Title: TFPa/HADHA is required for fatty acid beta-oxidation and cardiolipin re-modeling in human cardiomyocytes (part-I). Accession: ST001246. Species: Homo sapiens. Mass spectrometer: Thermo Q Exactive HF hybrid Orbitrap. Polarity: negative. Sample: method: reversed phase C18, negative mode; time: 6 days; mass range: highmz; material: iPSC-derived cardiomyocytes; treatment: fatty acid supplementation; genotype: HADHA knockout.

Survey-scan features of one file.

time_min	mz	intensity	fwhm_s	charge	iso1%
6.45	1538.0692	7.2e4	4	1	112
6.45	1544.1091	3.9e4	4	-	-
6.45	1567.0935	3.0e4	4	1	55
6.46	1638.0933	1.9e4	4	-	-
6.47	1564.0906	6.2e4	4	-	-
6.47	1566.0887	5.7e4	4	-	-
6.47	1556.1026	2.8e4	2	-	-
6.47	1918.3178	2.4e4	4	-	-
6.47	1545.1154	2.2e4	4	-	-
6.47	1602.0825	1.7e4	3	1	108
6.47	1543.1027	3.8e4	4	-	-
6.47	1562.1087	8.2e4	3	1	88
6.47	1518.1183	6.2e4	4	1	99
6.47	1488.1446	3.4e4	4	1	74
6.47	1242.8018	2.5e4	11	-	-
6.47	1896.3360	2.4e4	3	1	56
6.47	1919.3219	2.2e4	4	-	-
6.47	1917.3132	2.1e4	3	-	-
6.47	1639.0990	2.0e4	3	-	-
6.48	1496.1495	8.9e4	3	1	100
6.48	1606.0915	4.6e4	3	1	105
6.48	1600.1679	2.0e4	3	-	-
6.48	1644.1167	2.0e4	4	1	81
6.48	1237.8467	1.9e4	4	1	72
6.48	1535.1599	5.6e4	4	1	54
6.48	1349.8681	3.2e4	4	-	-
6.49	1506.1240	1.3e5	5	1	90
6.49	1700.2848	7.2e4	3	1	111
6.49	1630.1366	6.5e4	2	1	93
6.49	1530.1263	4.2e4	4	1	89
6.49	1588.1363	4.1e4	3	1	73
6.49	1611.1270	3.3e4	2	1	91
6.49	1241.7973	2.8e4	12	-	-
6.49	1624.1212	2.7e4	2	1	91
6.49	1556.1394	2.3e4	2	1	112
6.49	1699.1573	1.9e4	3	1	88
6.49	1895.3319	1.8e4	4	-	-
6.49	1706.1208	1.8e4	2	1	77
6.49	1670.1244	1.7e4	3	1	94
6.49	1582.1048	1.7e4	3	1	82
6.49	1674.1285	1.7e4	3	1	99
6.49	1574.1521	8.1e4	3	-	-
6.49	1578.1775	4.0e4	3	1	65
6.49	1586.1492	3.5e4	3	1	95
6.49	1598.1521	2.6e4	3	1	88
6.50	1564.1756	3.2e4	2	1	107
6.50	1768.3151	4.3e4	2	-	-
6.50	1698.1603	2.2e4	3	-	-
6.50	1575.1562	6.9e4	3	1	114
6.50	1435.1262	6.9e4	6	1	46
6.50	1502.1566	6.7e4	4	1	84
6.50	1350.8707	2.7e4	4	1	45
6.50	1359.8254	2.5e4	2	1	64
6.51	1706.2424	2.1e4	2	-	-
6.52	1601.2009	3.8e4	1	1	106
6.52	1773.2575	2.1e4	2	1	76
6.52	1677.2483	5.8e4	2	1	101
6.52	1759.2502	2.4e4	2	1	112
6.52	1623.2397	1.3e5	2	-	-
6.52	1558.2521	1.1e5	4	1	37
6.52	1323.8513	7.7e4	4	1	92
6.52	1530.2345	7.2e4	3	1	114
6.52	1598.2562	7.1e4	2	1	108
6.52	1579.2588	5.5e4	2	1	120
6.52	1667.2243	4.4e4	2	1	99
6.52	1375.0968	4.4e4	7	1	95
6.52	1649.2490	3.6e4	4	1	103
6.52	1296.1199	3.2e4	2	1	80
6.52	1606.2642	2.5e4	3	1	90
6.52	1705.2474	1.7e4	2	-	-
6.53	1591.2531	8.6e4	3	1	110
6.53	1617.2685	3.6e4	3	1	115
6.53	1631.2466	2.9e4	2	1	88
6.53	1563.2227	2.7e4	2	1	52
6.53	1820.3394	2.7e4	6	-	-
6.53	1447.1379	2.4e4	4	1	115
6.53	1699.3672	2.2e4	5	-	-
6.53	1707.2384	1.7e4	3	1	94
6.53	1444.1269	4.7e4	3	1	50
6.53	1489.1870	4.0e4	3	-	-
6.53	1383.8724	3.8e4	4	1	79
6.53	1364.1449	3.1e4	2	1	80
6.53	1546.2623	2.4e4	6	-	-
6.53	1293.1199	2.0e4	2	1	88
6.54	1355.8775	6.1e4	5	1	82
6.54	1821.3455	3.3e4	6	-	-
6.54	1842.3572	2.3e4	5	-	-
6.54	1700.3766	2.0e4	2	1	55
6.54	1830.4028	2.0e4	2	-	-
6.54	1479.9867	1.9e4	9	-	-
6.54	1361.1472	1.9e4	2	1	90
6.54	1768.3774	1.3e5	4	1	61
6.54	1515.2227	1.1e5	6	1	94
6.54	1545.2562	7.8e4	6	-	-
6.54	1582.2607	6.1e4	4	-	-
6.54	1539.2617	5.4e4	5	1	100
6.54	1443.1230	4.7e4	3	-	-
6.54	1490.1907	4.3e4	4	1	95
6.54	1843.4195	4.0e4	4	1	109
6.54	1828.3320	2.5e4	6	1	106
6.54	1849.3819	2.1e4	5	-	-
6.54	1555.2839	1.7e4	4	-	-
6.55	1689.3518	8.5e4	5	-	-
6.55	1677.8622	3.9e4	3	2	102
6.55	1492.2169	3.2e4	4	-	-
6.55	1565.2375	2.9e4	6	-	-
6.55	1392.1755	2.5e4	4	1	87
6.55	1815.4126	1.9e4	4	1	56
6.55	1408.0650	2.7e4	5	1	137
6.55	1409.5690	2.6e4	5	-	-
6.55	1757.3427	2.3e4	5	-	-
6.55	1674.8439	2.0e4	4	-	-
6.55	1670.8557	1.9e4	3	-	-
6.56	1835.3617	4.6e4	5	1	64
6.56	1415.8987	3.5e4	5	-	-
6.56	1789.8930	3.3e4	5	-	-
6.56	1814.9036	2.0e4	4	1	85
6.56	1396.0610	6.8e4	5	-	-
6.56	1738.3408	6.8e4	5	1	97
6.56	1665.8543	4.6e4	3	1	52
6.56	1383.5532	3.8e4	5	-	-
6.56	1671.8581	3.3e4	3	1	105
6.56	1566.2410	3.3e4	6	-	-
6.56	1554.2797	3.2e4	4	-	-
6.56	1771.3509	2.7e4	7	-	-
6.56	1684.8707	2.7e4	3	1	114
6.56	1677.3682	2.7e4	3	1	148
6.56	1493.2218	1.9e4	3	-	-
6.56	1830.3550	1.7e4	3	-	-
6.56	1367.9825	1.7e4	5	-	-
6.56	1666.3500	3.5e4	3	-	-
6.56	1675.3614	3.0e4	5	-	-
6.57	1395.0589	4.7e4	5	2	180
6.57	1802.4092	4.5e4	3	-	-
6.57	1396.5613	4.2e4	5	-	-
6.57	1802.9011	3.7e4	3	1	31
6.57	1834.3576	3.6e4	5	-	-
6.57	1624.3506	3.5e4	3	1	102
6.57	1416.9036	2.7e4	5	-	-
6.57	1790.3969	2.4e4	4	-	-
6.57	1801.3996	2.4e4	3	-	-
6.57	1657.8553	2.1e4	3	1	137
6.57	1679.8564	1.7e4	3	-	-
6.57	1663.3310	1.3e5	5	1	58
6.57	1728.3428	1.1e5	4	-	-
6.57	1770.3486	4.7e4	8	-	-
6.57	1664.8563	4.4e4	3	2	132
6.57	1382.0501	3.9e4	4	2	154
6.57	1408.5668	3.8e4	5	-	-
6.57	1822.3546	2.8e4	6	1	72
6.57	1553.2746	2.7e4	4	-	-
6.57	1659.8464	2.6e4	3	1	119
6.57	1473.1557	2.4e4	2	1	99
6.57	1651.8469	2.3e4	3	-	-
6.57	1418.1922	2.2e4	3	1	93
6.57	1397.0641	2.2e4	5	-	-
6.57	1652.3597	2.0e4	3	1	81
6.57	1775.8834	2.0e4	4	1	89
6.57	1693.3363	1.7e4	3	1	96
6.57	1848.3747	1.7e4	5	-	-
6.58	1401.1125	3.7e4	3	1	101
6.58	1756.3473	3.4e4	6	-	-
6.58	1788.3800	2.6e4	5	2	160
6.58	1384.0535	1.9e4	4	-	-
6.58	1952.4303	1.7e4	6	-	-
6.58	1710.3526	1.7e4	5	1	97
6.58	1667.3457	1.9e4	4	-	-
6.58	1626.3598	1.7e4	3	-	-
6.58	1742.3514	9.9e4	5	1	87
6.58	1383.0522	5.4e4	5	-	-
6.58	1789.3926	4.6e4	4	-	-
6.58	1801.8970	4.0e4	4	-	-
6.58	1652.8426	2.5e4	3	-	-
6.58	1978.4427	2.3e4	7	1	110
6.58	1703.3777	2.2e4	3	-	-
6.58	1647.8309	1.9e4	3	2	269
6.58	1816.3306	1.7e4	3	-	-
6.59	1729.3329	5.6e4	4	-	-
6.59	1513.2486	3.8e4	4	1	103
6.59	1802.3918	3.0e4	1	-	-
6.59	1333.1505	2.5e4	2	1	88
6.59	1527.2592	2.2e4	4	1	107
6.59	1639.3130	1.9e4	5	1	74
6.59	1775.3636	1.7e4	4	1	130
6.59	1786.3495	1.7e4	5	-	-
6.59	1712.3273	4.7e4	4	1	112
6.59	1702.3249	4.6e4	3	-	-
6.59	1808.3418	3.4e4	4	-	-
6.59	1598.3365	3.4e4	3	1	85
6.59	1690.3538	3.2e4	5	-	-
6.59	1703.2947	2.8e4	3	-	-
6.59	1680.3456	2.7e4	4	1	112
6.59	1369.5434	2.7e4	4	1	50
6.59	1571.2661	2.4e4	6	-	-
6.59	1370.0547	2.0e4	3	-	-
6.59	1772.3511	1.7e4	4	-	-
6.59	1810.3466	2.8e4	4	-	-
6.59	1783.3376	2.2e4	5	-	-
6.59	1824.3456	1.9e4	5	-	-
6.60	1700.3288	6.3e4	3	1	118
6.60	1594.2721	4.0e4	5	-	-
6.60	1730.3078	3.9e4	4	1	66
6.60	1809.3478	3.7e4	4	-	-
6.60	1794.3271	2.7e4	4	1	107
6.60	1784.3469	2.5e4	4	-	-
6.60	1825.3358	1.9e4	4	1	91
6.61	1716.3266	5.7e4	4	1	88
6.61	1608.2938	4.7e4	3	-	-
6.61	1638.3149	4.0e4	5	-	-
6.61	1690.3176	3.0e4	2	1	62
6.61	1746.3198	2.9e4	6	1	61
6.61	1626.2210	2.8e4	3	1	97
6.61	1782.3372	2.3e4	5	-	-
6.61	1704.2913	2.1e4	2	-	-
6.61	1692.2853	2.1e4	2	-	-
6.61	1811.3183	1.9e4	2	1	99
6.61	1798.3154	1.7e4	3	1	86
6.61	1556.2860	1.8e4	3	1	91
6.62	1693.2741	1.9e4	3	-	-
6.65	1237.7651	1.8e4	5	-	-
6.65	1214.7699	8.1e4	6	-	-
6.66	1213.7666	1.1e5	6	-	-
6.68	1593.2705	4.0e4	3	1	102
6.71	1218.8024	5.6e4	14	1	40
6.72	1217.7985	8.0e4	14	-	-
6.73	1239.7804	3.0e4	10	1	76
6.78	1587.2800	1.8e4	3	1	85
6.78	1556.1886	5.9e4	3	1	35
6.78	1578.1727	4.6e4	4	-	-
6.78	1428.1337	2.0e4	4	-	-
6.79	1554.1859	1.2e5	3	1	102
6.79	1576.1669	9.3e4	3	1	96
6.79	1427.1302	2.2e4	4	-	-
6.79	1678.2884	2.2e4	4	1	68
6.79	1579.1753	2.1e4	4	-	-
6.79	1595.2821	1.2e5	3	1	93
6.79	1565.1993	7.3e4	1	-	-
6.79	1608.2796	2.2e4	5	-	-
6.79	1582.2621	3.8e4	4	1	106
6.79	1661.1559	2.9e4	4	1	74
6.79	1646.1424	1.8e4	4	-	-
6.80	1594.2729	5.5e4	4	-	-
6.80	1668.1618	3.9e4	4	-	-
6.80	1677.2833	2.4e4	4	-	-
6.81	1409.8905	2.5e4	4	-	-
6.81	1363.8840	1.2e5	4	1	84
6.81	1423.9095	6.1e4	4	1	84
6.81	1669.1523	6.0e4	4	1	77
6.81	1580.1991	5.5e4	4	1	96
6.81	1642.1297	5.3e4	4	1	103
6.81	1666.1733	5.2e4	4	1	109
6.81	1755.2782	2.1e4	3	-	-
6.81	1652.1600	1.7e4	3	1	87
6.82	1672.2725	5.9e4	3	1	116
6.82	1569.2699	5.0e4	4	1	97
6.82	1602.1807	3.5e4	4	1	116
6.82	1649.2439	2.9e4	4	1	99
6.82	1660.1570	2.7e4	4	-	-
6.82	1647.1566	2.5e4	4	-	-
6.82	1706.1645	2.0e4	3	1	96
6.82	1400.1795	3.5e4	3	1	96
6.82	1609.2825	1.7e4	5	1	49
6.82	1410.8937	2.2e4	4	-	-
6.83	1402.8683	6.0e4	4	1	33
6.83	1646.2543	4.4e4	3	1	109
6.83	1377.1726	2.3e4	3	1	27
6.83	1626.1776	2.1e4	3	-	-
6.83	1622.2054	2.0e4	4	1	111
6.83	1610.1832	2.0e4	3	1	79
6.83	1624.1821	1.9e4	2	-	-
6.83	1605.1956	1.9e4	3	-	-
6.84	1479.8973	9.5e4	4	1	76
6.84	1359.8498	5.0e4	4	-	-
6.84	1648.2631	3.1e4	3	-	-
6.84	1482.8705	2.9e4	4	-	-
6.84	1604.1894	2.6e4	4	-	-
6.84	1468.8889	2.2e4	4	-	-
6.84	1435.8398	1.7e4	4	1	77
6.84	1405.8571	1.0e5	4	1	72
6.84	1451.8629	5.6e4	4	1	82
6.84	1456.8558	5.2e4	4	1	100
6.84	1497.8565	1.7e4	4	1	78
6.85	1421.8815	6.5e4	4	1	43
6.85	1458.8419	3.8e4	4	1	55
6.85	1501.8800	3.5e4	4	1	77
6.85	1483.8707	2.3e4	4	1	37
6.85	1455.8525	6.7e4	4	-	-
6.85	1467.8861	5.8e4	4	-	-
6.85	1395.8275	4.8e4	4	1	84
6.85	1360.8537	3.9e4	4	1	46
6.85	1441.8430	3.3e4	4	1	79
6.85	1487.8620	3.0e4	4	1	74
6.85	1431.8028	2.4e4	3	1	82
6.85	1477.8306	1.7e4	3	1	72
6.86	1422.8620	2.5e4	2	-	-
7.03	1216.7911	3.7e4	6	-	-
7.04	1252.7743	1.7e4	4	1	70
7.04	1217.7968	3.5e4	5	-	-
7.04	1262.8001	3.2e4	4	1	67
7.04	1265.3028	6.8e4	3	1	105
7.04	1264.3021	5.4e4	4	-	-
7.04	1237.2834	4.4e4	3	1	117
7.04	1276.8175	4.2e4	4	1	69
7.05	1239.2824	6.6e4	3	1	80
7.05	1269.2999	1.8e4	4	1	46
7.05	1268.3005	3.3e4	3	-	-
7.05	1247.3123	3.0e4	3	1	115
7.08	1536.1741	3.3e4	4	1	101
7.08	1215.7838	2.7e4	11	-	-
7.08	1349.1845	2.3e4	3	1	94
7.08	1514.1928	3.5e4	3	1	96
7.15	1220.8220	1.7e4	16	-	-
7.16	1219.8162	2.1e4	12	-	-
7.22	1715.4180	2.2e4	3	1	62
7.22	1572.2889	1.8e4	3	1	144
7.22	1714.3994	2.1e4	4	-	-
7.22	1571.2862	2.0e4	3	-	-
7.22	1600.3117	1.9e4	3	1	25
7.22	1694.3890	1.8e4	3	-	-
7.23	1756.3896	1.1e5	3	1	106
7.23	1664.3574	1.1e5	3	1	107
7.23	1597.3006	6.5e4	3	1	103
7.23	1266.1462	4.7e4	3	1	97
7.23	1746.3655	3.7e4	3	1	104
7.23	1838.3943	3.6e4	3	-	-
7.23	1742.3746	3.3e4	3	1	101
7.23	1711.3877	3.2e4	4	1	73
7.23	1840.3961	2.8e4	3	1	76
7.23	1543.2945	2.5e4	3	1	108
7.23	1628.3785	2.1e4	3	1	103
7.23	1792.3949	2.0e4	4	-	-
7.23	1770.4103	7.1e4	3	1	110
7.23	1856.3843	1.8e4	4	1	85
7.23	1722.3110	1.8e4	4	1	94
7.24	1667.3634	6.0e4	3	1	40
7.24	1839.3977	4.1e4	4	-	-
7.24	1710.3869	3.0e4	3	-	-
7.24	1751.3437	2.4e4	4	-	-
7.24	1824.3702	2.1e4	4	1	120
7.25	1750.3445	3.7e4	4	-	-
7.25	1855.3873	2.2e4	3	-	-
7.25	1793.3971	1.8e4	4	1	106
7.40	1411.9310	2.1e4	6	1	82
7.44	1366.9033	1.7e4	4	-	-
7.46	1365.8994	2.2e4	5	-	-
7.47	1294.2378	9.1e4	3	1	93
7.47	1437.9467	4.1e4	6	1	86
7.47	1354.2587	4.3e4	3	1	90
7.47	1329.2464	1.7e4	3	-	-
7.49	1304.1984	6.4e4	4	1	97
7.49	1268.2221	4.4e4	3	1	92
7.49	1328.2441	1.7e4	3	-	-
7.49	1325.3281	2.2e4	3	1	56
7.49	1321.3301	3.7e4	3	1	119
7.51	1339.3207	6.0e4	4	1	99
7.51	1313.3002	4.5e4	3	-	-
7.51	1311.3011	2.9e4	4	1	117
7.51	1338.3199	4.3e4	4	-	-
7.51	1314.3010	3.5e4	4	1	77
7.56	1485.9451	2.2e4	5	-	-
7.58	1465.9732	2.6e4	5	-	-
7.60	1367.9053	6.3e4	5	1	85
7.60	1463.9640	5.5e4	5	1	87
7.60	1389.8868	2.5e4	5	1	88
7.60	1486.9491	2.1e4	5	-	-
7.65	1417.9152	2.0e4	10	-	-
7.68	1444.9380	1.9e4	10	-	-
7.73	1393.9208	7.1e4	10	-	-
7.73	1416.9054	2.3e4	9	-	-
7.73	1395.9274	2.8e4	10	1	38
7.74	1394.9242	6.3e4	9	-	-
7.74	1415.8991	2.6e4	10	-	-
7.76	1471.9596	4.5e4	5	-	-
7.76	1413.9489	1.8e4	6	1	81
7.77	1470.9551	8.1e4	6	-	-
7.77	1491.9320	3.4e4	5	1	87
7.84	1439.9647	3.5e4	7	1	86
7.88	1407.9390	1.8e4	5	-	-
7.90	1412.3408	5.6e4	3	1	139
7.90	1386.3218	4.9e4	3	1	135
7.90	1343.9053	4.3e4	6	1	86
7.90	1396.3509	2.7e4	3	-	-
7.90	1398.3490	2.4e4	3	-	-
7.90	1408.9420	1.8e4	5	-	-
7.91	1416.3395	4.4e4	3	-	-
7.91	1488.9650	3.3e4	7	-	-
7.92	1465.9800	9.0e4	7	1	90
7.92	1415.3401	6.3e4	3	-	-
7.92	1385.3213	3.5e4	3	-	-
7.92	1417.3388	2.5e4	3	-	-
7.92	1397.3495	2.4e4	3	-	-
7.92	1487.9615	3.6e4	5	-	-
7.92	1395.3502	1.8e4	3	-	-
7.92	1489.9765	1.8e4	5	-	-
7.95	1449.8612	1.7e4	5	1	97
7.95	1392.9056	1.1e5	6	-	-
7.97	1517.9498	4.5e4	7	1	101
7.97	1433.9561	2.7e4	5	1	88
7.97	1442.9202	5.8e4	7	-	-
7.99	1493.0031	2.4e4	7	-	-
